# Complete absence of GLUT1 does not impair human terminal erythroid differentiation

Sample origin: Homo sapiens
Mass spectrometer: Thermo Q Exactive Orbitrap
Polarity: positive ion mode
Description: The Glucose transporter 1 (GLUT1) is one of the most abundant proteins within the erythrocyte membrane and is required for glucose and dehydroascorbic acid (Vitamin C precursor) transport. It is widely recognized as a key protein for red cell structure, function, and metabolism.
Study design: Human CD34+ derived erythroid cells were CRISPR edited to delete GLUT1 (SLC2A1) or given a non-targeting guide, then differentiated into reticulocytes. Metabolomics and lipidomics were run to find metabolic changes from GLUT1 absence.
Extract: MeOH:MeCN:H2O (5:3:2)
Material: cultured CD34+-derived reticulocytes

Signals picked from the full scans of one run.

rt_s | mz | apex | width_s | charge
42 | 320.9746 | 3.2e4 | 4 | -
42 | 148.0426 | 3.2e4 | 3 | -
42 | 131.0105 | 2.7e4 | 3 | -
43 | 284.8884 | 1.3e5 | 6 | -
43 | 135.0029 | 1.1e5 | 4 | -
43 | 382.8653 | 5.1e4 | 5 | -
43 | 398.8393 | 4.0e4 | 4 | -
43 | 150.9767 | 3.3e4 | 2 | -
43 | 404.8473 | 2.7e4 | 3 | -
43 | 145.0971 | 1.1e5 | 4 | -
43 | 86.0607 | 6.8e4 | 13 | -
43 | 244.8962 | 4.2e4 | 4 | -
43 | 127.0867 | 3.3e4 | 5 | -
44 | 104.0711 | 4.3e4 | 14 | -
44 | 99.0922 | 2.5e4 | 8 | -
44 | 252.9460 | 2.5e4 | 3 | -
44 | 147.1127 | 1.7e4 | 5 | -
44 | 157.0607 | 1.4e4 | 3 | -
45 | 88.0764 | 1.5e5 | 7 | -
45 | 76.0765 | 1.0e5 | 6 | -
45 | 117.1025 | 1.0e5 | 7 | -
45 | 379.2117 | 7.5e4 | 8 | -
45 | 230.9640 | 5.1e4 | 8 | -
45 | 90.0920 | 3.6e4 | 60 | -
45 | 246.9380 | 2.1e4 | 5 | -
45 | 141.0064 | 1.3e4 | 3 | -
45 | 103.0871 | 1.2e4 | 3 | -
45 | 160.0967 | 1.6e4 | 57 | -
46 | 124.0588 | 2.4e4 | 9 | -
46 | 299.0134 | 2.3e4 | 11 | -
46 | 208.9821 | 1.2e5 | 12 | -
46 | 131.0816 | 6.4e4 | 7 | -
46 | 177.9576 | 1.7e4 | 30 | -
46 | 123.0807 | 1.3e4 | 3 | -
46 | 284.1636 | 5.7e4 | 10 | -
46 | 182.0290 | 5.4e4 | 7 | -
46 | 106.0867 | 4.3e4 | 5 | -
46 | 159.0131 | 4.2e4 | 8 | -
46 | 89.0716 | 2.3e4 | 12 | -
46 | 97.0766 | 2.2e4 | 31 | -
46 | 471.9995 | 2.2e4 | 11 | -
47 | 190.9714 | 2.7e4 | 5 | -
47 | 109.0764 | 1.3e4 | 3 | -
48 | 72.0453 | 5.4e4 | 37 | -
48 | 168.9896 | 2.6e4 | 15 | -
48 | 116.0168 | 1.9e4 | 3 | -
48 | 118.0688 | 1.3e4 | 3 | -
48 | 200.1028 | 1.6e5 | 4 | 1
48 | 155.0814 | 6.5e4 | 4 | -
48 | 348.0436 | 6.3e4 | 4 | -
48 | 162.0218 | 4.2e4 | 4 | -
48 | 332.0776 | 3.0e4 | 4 | -
48 | 115.0869 | 2.9e4 | 12 | -
48 | 340.0803 | 2.9e4 | 5 | -
48 | 290.0801 | 2.4e4 | 3 | -
48 | 110.0604 | 1.8e4 | 9 | -
48 | 126.0551 | 1.8e4 | 50 | -
48 | 291.0639 | 1.8e4 | 2 | -
48 | 142.0321 | 1.7e4 | 4 | -
48 | 298.5701 | 1.7e4 | 3 | -
48 | 301.1409 | 1.6e4 | 56 | -
48 | 116.1073 | 1.6e4 | 57 | -
48 | 133.0972 | 1.5e4 | 8 | -
48 | 268.9461 | 1.5e4 | 5 | -
48 | 465.9919 | 1.2e4 | 5 | -
48 | 635.1404 | 1.4e5 | 3 | 1
48 | 470.1435 | 1.1e5 | 4 | 1
48 | 371.1009 | 1.0e5 | 64 | 1
48 | 233.0588 | 1.0e5 | 3 | -
48 | 450.0180 | 8.7e4 | 12 | -
48 | 546.1893 | 7.2e4 | 4 | -
48 | 234.0971 | 5.4e4 | 3 | -
48 | 657.1218 | 4.3e4 | 3 | -
48 | 412.1380 | 3.8e4 | 2 | -
48 | 150.0583 | 3.4e4 | 5 | -
48 | 484.1160 | 3.2e4 | 3 | -
48 | 158.0923 | 2.5e4 | 5 | -
48 | 651.1140 | 2.3e4 | 2 | -
48 | 460.1831 | 2.3e4 | 2 | -
48 | 245.1605 | 2.2e4 | 2 | -
48 | 223.0881 | 2.0e4 | 2 | -
48 | 238.0709 | 2.0e4 | 3 | -
48 | 121.1014 | 1.8e4 | 52 | -
48 | 259.0212 | 1.8e4 | 31 | -
48 | 334.0431 | 1.7e4 | 3 | -
48 | 129.9346 | 1.6e4 | 19 | -
48 | 362.0104 | 1.6e4 | 2 | -
48 | 245.0587 | 1.5e4 | 2 | -
48 | 272.0526 | 1.4e4 | 2 | -
48 | 185.1536 | 1.4e4 | 55 | -
48 | 378.0572 | 1.3e4 | 3 | -
48 | 116.0346 | 1.3e4 | 7 | -
49 | 306.0929 | 1.6e5 | 4 | -
49 | 223.0635 | 1.4e5 | 65 | -
49 | 274.0917 | 1.0e5 | 5 | 1
49 | 328.0746 | 1.0e5 | 5 | -
49 | 308.5817 | 5.7e4 | 3 | -
49 | 171.0263 | 5.7e4 | 6 | -
49 | 396.1431 | 5.1e4 | 4 | -
49 | 148.0967 | 4.6e4 | 58 | -
